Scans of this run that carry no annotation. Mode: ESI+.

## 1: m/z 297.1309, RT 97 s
  81.0699		6.3
  87.0442		10.4
  102.8747		6.4
  197.0791		8.3
  220.1934		6.6
  232.9234		7.0
  251.1246		6.7
  257.0742		6.2
  281.1353		8.4
  297.1308		100.0

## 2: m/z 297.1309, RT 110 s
  84.8898		3.2
  85.0287		3.5
  87.0440		5.3
  154.0119		3.8
  232.9239		5.2
  251.1244		5.3
  262.2264		5.0
  281.1362		9.7
  297.1309		100.0

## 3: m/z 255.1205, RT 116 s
  87.0441		8.4
  89.0597		11.3
  95.0493		5.9
  105.0699		6.0
  109.0648		7.9
  111.0807		7.1
  121.0650		6.7
  151.0393		6.6
  237.1108		10.2
  255.1201		100.0

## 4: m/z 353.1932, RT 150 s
  91.8889		3.2
  131.0492		3.3
  137.0601		1.7
  163.0751		2.7
  209.1174		2.9
  283.1542		1.6
  295.1160		1.5
  307.0800		2.0
  335.1823		2.0
  353.1933		100.0

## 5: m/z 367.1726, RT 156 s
  83.0498		3.1
  91.8896		3.2
  99.0441		4.7
  116.0143		3.1
  125.0964		3.9
  213.1124		6.0
  264.9727		3.1
  349.1631		3.3
  349.1989		3.5
  367.1729		100.0

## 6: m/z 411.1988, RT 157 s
  68.9836		3.2
  104.1069		4.9
  120.8930		3.9
  121.1012		5.1
  254.7930		4.9
  278.1611		9.5
  279.1640		5.9
  411.1988		100.0

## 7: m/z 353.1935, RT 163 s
  97.0646		1.0
  99.0441		1.9
  107.0856		1.0
  125.0960		1.0
  151.0753		1.3
  181.0492		1.5
  211.0584		1.4
  281.1361		1.1
  335.1838		1.3
  353.1933		100.0

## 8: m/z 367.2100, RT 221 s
  93.0699		14.3
  95.0856		14.5
  99.0441		24.1
  107.0855		11.9
  109.0648		14.9
  109.1013		14.7
  125.0963		17.1
  165.0909		16.3
  183.1019		15.4
  367.2091		100.0

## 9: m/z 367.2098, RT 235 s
  74.0967		16.2
  99.0442		20.2
  109.0651		17.7
  111.0806		18.6
  121.1014		16.6
  125.0965		23.6
  141.0914		17.5
  167.0704		15.9
  233.0764		26.9
  367.2093		100.0

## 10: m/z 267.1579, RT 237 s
  85.0648		12.1
  93.0699		13.8
  99.0440		11.7
  107.0856		15.0
  109.0286		16.2
  123.0807		13.8
  136.0619		12.2
  183.1019		11.5
  209.1180		14.1
  267.1568		100.0

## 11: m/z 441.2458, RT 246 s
  74.0966		18.2
  95.0855		20.0
  99.0441		19.4
  107.0855		23.5
  123.0806		19.3
  151.0755		20.6
  155.1069		20.3
  352.1305		20.1
  373.1964		23.9
  441.2451		100.0

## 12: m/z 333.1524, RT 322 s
  105.0335		10.4
  149.0598		100.0
  150.0630		20.3

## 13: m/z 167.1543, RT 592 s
  84.9597		100.0
  102.9703		18.3
  120.9809		6.7
  125.9863		4.4
  143.9970		5.6
  167.1543		21.5

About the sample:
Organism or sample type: Homo sapiens
MS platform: Q Exactive
Study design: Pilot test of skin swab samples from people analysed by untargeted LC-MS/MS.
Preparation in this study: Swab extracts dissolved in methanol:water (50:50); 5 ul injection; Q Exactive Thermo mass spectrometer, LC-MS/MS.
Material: skin swab
Method: Q Exactive, LC-MS/MS
Extract: methanol:water (50:50)
Project: CMI Loreal pilot swab samples test
Tags: skin
Repository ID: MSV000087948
